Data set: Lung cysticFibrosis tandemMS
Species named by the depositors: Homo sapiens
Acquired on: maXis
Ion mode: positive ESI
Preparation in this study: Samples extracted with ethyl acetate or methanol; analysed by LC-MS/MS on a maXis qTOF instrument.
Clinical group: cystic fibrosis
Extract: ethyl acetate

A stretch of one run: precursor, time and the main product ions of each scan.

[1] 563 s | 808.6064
strong (>30%): 184.073
medium (5-30%): 139.048 153.125 158.960 165.216 185.076 219.170 224.164 226.948 265.251 269.333 329.139 332.838 359.212 377.179 378.343 388.856 403.962 430.912 442.917 455.873 476.290 498.908 502.322 602.521 604.537 623.488 625.556 695.443 742.552 745.525 749.567 751.627 770.579 794.823 806.557

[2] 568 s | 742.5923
strong (>30%): 184.074
medium (5-30%): 158.980 185.076 189.078 226.949 262.988 265.177 287.131 288.833 302.941 325.199 330.838 355.253 357.111 378.320 381.296 382.293 383.313 385.197 385.234 386.244 403.791 406.133 420.894 463.187 464.331 472.892 561.880 567.919 604.531 609.836 626.873 673.160 673.351 685.501 740.537

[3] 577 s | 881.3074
strong (>30%): 471.106 473.102
medium (5-30%): 116.050 172.116 268.026 286.033 385.856 472.103 474.104 475.098
weak (<5%): 146.979 173.121 174.106 184.084 190.935 197.081 218.922 226.951 264.875 268.958 270.022 279.726 287.032 301.937 333.949 390.474 391.902 469.922 474.954 475.504 477.121 515.752 585.402 600.922 656.794 795.361

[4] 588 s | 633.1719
strong (>30%): 128.953 158.957 167.060 189.166 222.107 223.067 223.988 224.059 225.066 226.065 226.963 227.041 237.143 239.095 247.202 289.014 300.060 301.053 334.222 344.823 355.095 357.071 371.099 372.103 375.100 379.257 430.928 517.701 529.221 574.827 590.970 599.888 616.604 629.460 631.274 631.329

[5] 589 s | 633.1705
strong (>30%): 132.097 201.008 206.117 217.104 223.062 225.056 227.044 239.090 247.204 267.007 271.987 281.044 282.055 287.013 300.060 301.088 344.022 355.067 355.118 357.062 357.363 371.101 371.138 372.031 373.100 373.291 374.099 389.342 431.084 432.073 447.118 448.119 559.374 566.198 617.417 630.398

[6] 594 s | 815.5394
strong (>30%): 184.075
medium (5-30%): 95.085 104.109 125.015 146.978 184.873 185.074 186.070 216.917 226.953 265.964 305.095 338.027 350.864 355.256 404.894 416.973 456.276 499.908 540.891 545.036 551.408 605.946 613.516 631.504 635.495 637.537 641.819 655.637 679.902 724.464 744.863 761.510 811.674 812.608 812.659

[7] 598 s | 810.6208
strong (>30%): 146.981 184.073 808.577
medium (5-30%): 98.985 147.984 174.947 184.096 185.070 187.005 206.194 210.146 213.229 226.954 263.236 265.997 297.001 362.917 367.884 379.325 381.310 436.946 450.874 470.209 573.312 575.185 605.956 612.083 625.523 627.541 643.419 676.172 683.055 742.569 769.056 806.584 807.558

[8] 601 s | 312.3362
strong (>30%): 107.964 158.965 162.971 167.858 172.848 178.994 184.892 185.211 240.160 241.980 242.903 264.005 272.851 284.286 286.013 291.897 310.134 310.186 310.232

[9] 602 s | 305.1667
strong (>30%): 118.050 197.073 216.176 236.980 268.068 277.034 278.164 301.199 303.104 303.191
medium (5-30%): 155.964 196.138 207.123 303.215

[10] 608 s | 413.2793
strong (>30%): 171.002 221.024 301.138 308.727 316.313 386.079 410.320
medium (5-30%): 129.986 149.020 150.024 163.159 189.013 205.107 225.112 234.077 240.886 245.069 274.866 277.915 281.025 301.924 302.135 317.815 351.718 356.901 370.173 388.915 391.174 397.300 410.373 411.176 411.305

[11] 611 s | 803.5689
strong (>30%): 413.266
medium (5-30%): 146.979 184.072 301.141 302.140 414.271 800.633
weak (<5%): 109.115 313.281 498.891 600.533 733.534 734.551 801.478

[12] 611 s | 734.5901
strong (>30%): 184.074
medium (5-30%): 125.006 185.075 186.081 200.960 226.957 227.198 229.148 236.130 275.236 306.989 354.841 362.926 390.942 430.908 461.075 498.283 636.971 718.944 730.459 731.411 732.046 732.545
weak (<5%): 163.062 199.165 242.919 286.033 345.249 458.898 556.860 670.601 691.049 731.244 731.529 732.414 732.784

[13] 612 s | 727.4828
strong (>30%): 683.231 684.233 685.231 686.230
medium (5-30%): 184.075 333.034 359.049 399.076 415.103 627.169 667.201 668.202 669.200 670.201 687.232 724.255 725.263
weak (<5%): 255.162 271.220 331.048 361.042 367.091 374.299 377.056 387.187 417.101 493.166 549.214 605.279 612.140 629.172 630.175 652.875 688.236 701.283 725.333

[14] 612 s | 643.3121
strong (>30%): 264.266 639.411 640.412 641.400
medium (5-30%): 120.888 129.067 146.980 154.183 173.134 197.973 232.179 256.936 257.098 281.967 289.154 302.256 320.196 357.853 371.162 435.879 436.930 502.760 544.865 555.115 555.209 566.242 574.419 622.320 630.606 639.491 640.494 641.349 641.569

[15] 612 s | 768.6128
strong (>30%): 184.074
medium (5-30%): 146.985 186.079 226.952 430.908 498.897 585.510 727.204 766.552
weak (<5%): 98.908 134.089 141.163 158.964 166.089 182.780 185.075 204.177 225.181 288.922 335.250 382.325 445.136 483.876 521.461 563.531 566.886 594.978 637.775 643.283 707.368 723.449 723.543 729.239 733.285 765.547 766.725

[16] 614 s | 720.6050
strong (>30%): 184.075 683.230
medium (5-30%): 103.926 170.087 182.100 183.798 226.953 265.952 306.888 313.271 360.325 361.327 381.073 381.296 382.305 382.838 385.232 386.236 387.324 398.106 415.110 422.860 447.897 448.344 498.900 555.434 588.575 627.177 654.539 667.199 668.195 683.505 684.233 685.242 686.205 716.684

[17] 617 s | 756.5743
strong (>30%): 184.073
medium (5-30%): 130.986 146.987 184.038 185.078 226.950
weak (<5%): 124.999 129.891 158.964 181.223 184.119 185.103 200.954 295.323 355.245 393.294 400.204 400.276 419.161 420.871 430.910 441.236 498.908 519.930 549.485 570.528 575.491 627.526 643.529 670.633 684.829 692.817 697.465 697.549 726.929 753.562

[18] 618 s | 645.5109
strong (>30%): 264.269 630.615 631.612
medium (5-30%): 141.163 198.219 202.168 209.043 213.113 216.138 226.059 239.966 252.269 256.801 264.304 265.272 265.955 282.280 283.274 297.251 369.912 372.968 379.242 401.946 405.143 555.124 558.245 605.412 612.611 613.611 615.212 629.481 642.370 642.435 643.369 643.560 643.868

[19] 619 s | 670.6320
strong (>30%): 146.975 201.897 226.956 230.925 256.961 265.955 266.978 283.264 287.145 299.113 303.904 311.294 383.219 392.777 403.143 410.853 443.349 489.968 492.910 504.429 517.294 545.375 600.215 602.171 613.437 621.962 637.513 650.310 661.765 667.404 667.581 668.234 668.409 668.584 668.620

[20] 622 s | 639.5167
strong (>30%): 120.029 133.084 135.001 154.057 171.066 199.150 226.943 231.082 233.167 247.226 269.973 278.885 279.224 341.304 365.016 368.219 387.296 399.238 420.902 442.092 451.225 479.931 495.227 500.140 502.924 537.906 569.310 570.310 580.292 591.302 591.411 630.344 635.294 635.560 637.389 637.959

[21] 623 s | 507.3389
strong (>30%): 142.057 145.078 155.066 166.091 174.947 175.221 238.914 249.229 254.073 300.967 304.966 311.705 339.821 361.134 365.164 381.181 385.345 417.245 421.225 423.252 437.233 438.265 439.048 439.119 440.279 449.165 484.763 491.426 504.268 505.207 505.264 505.298 505.338 505.377 505.412

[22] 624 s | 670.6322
strong (>30%): 129.987 226.950 337.278 412.205 431.929 445.282 463.894 501.133 568.061 583.330 603.510 632.655 667.399 668.418
medium (5-30%): 184.076 201.056 283.254 284.263 362.923 376.929 402.940 463.196 469.912 473.334 480.128 492.557 516.815 525.320 537.888 545.333 552.582 591.944 603.407 614.478 624.112 636.414

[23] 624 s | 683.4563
strong (>30%): 132.988 135.003 143.992 149.056 174.069 200.951 201.064 230.110 270.284 270.985 285.929 297.824 298.927 305.165 336.843 344.983 359.092 384.841 401.934 408.345 429.089 529.011 550.026 551.357 597.377 613.332 614.502 618.914 652.880 663.824 666.626 673.997 680.411 680.489 680.650 681.501

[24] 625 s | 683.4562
strong (>30%): 122.092 128.949 142.003 177.014 183.776 184.116 200.151 200.954 218.914 226.947 252.301 275.989 302.104 311.302 325.056 336.924 355.062 390.388 409.762 435.218 442.872 469.486 473.901 478.978 503.314 523.480 572.318 597.300 611.479 613.327 639.343 640.023 673.811 680.476 681.071 681.482

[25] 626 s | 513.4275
strong (>30%): 158.970 207.164 226.952 229.856 242.919 244.167 255.248 264.931 275.117 303.094 306.891 308.888 318.795 329.197 355.992 357.793 381.178 381.293 398.778 427.187 453.782 471.108 485.395 496.399 511.262 511.352 511.816

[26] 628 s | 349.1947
strong (>30%): 105.954 113.981 146.127 148.108 167.219 184.079 200.044 224.185 249.257 261.111 273.052 279.923 305.175 313.133 333.285 347.130 347.174

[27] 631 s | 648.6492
strong (>30%): 264.267 265.270 282.279 630.618 631.620
medium (5-30%): 110.098 121.103 133.100 200.123 225.169 226.954 236.246 252.268 253.270 260.279 266.273 283.283 405.993 443.140 450.355 464.155 515.228 600.630 612.609 630.721 632.619 633.626 645.382 645.593 646.378 646.521
weak (<5%): 254.280 532.807 611.887 628.573 645.500

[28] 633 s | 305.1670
strong (>30%): 158.977 174.088 196.933 202.129 229.072 248.027 275.034 303.107 303.136
medium (5-30%): 226.829 250.928 265.177 303.204

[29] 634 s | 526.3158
strong (>30%): 158.976 252.268
medium (5-30%): 128.065 129.069 131.079 151.074 159.978 162.973 174.979 184.892 240.074 248.840 253.270 254.146 254.286 268.808 271.286 275.037 276.043 277.037 283.270 320.855 323.927 359.080 363.911 372.189 380.207 439.253 456.838 459.115 461.309 481.279 485.132 505.328 510.389 524.090

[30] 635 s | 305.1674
strong (>30%): 112.048 113.059 122.996 158.975 166.027 172.085 210.126 211.903 226.957 231.133 260.892 263.889 264.264 288.802 303.003 303.106 303.147
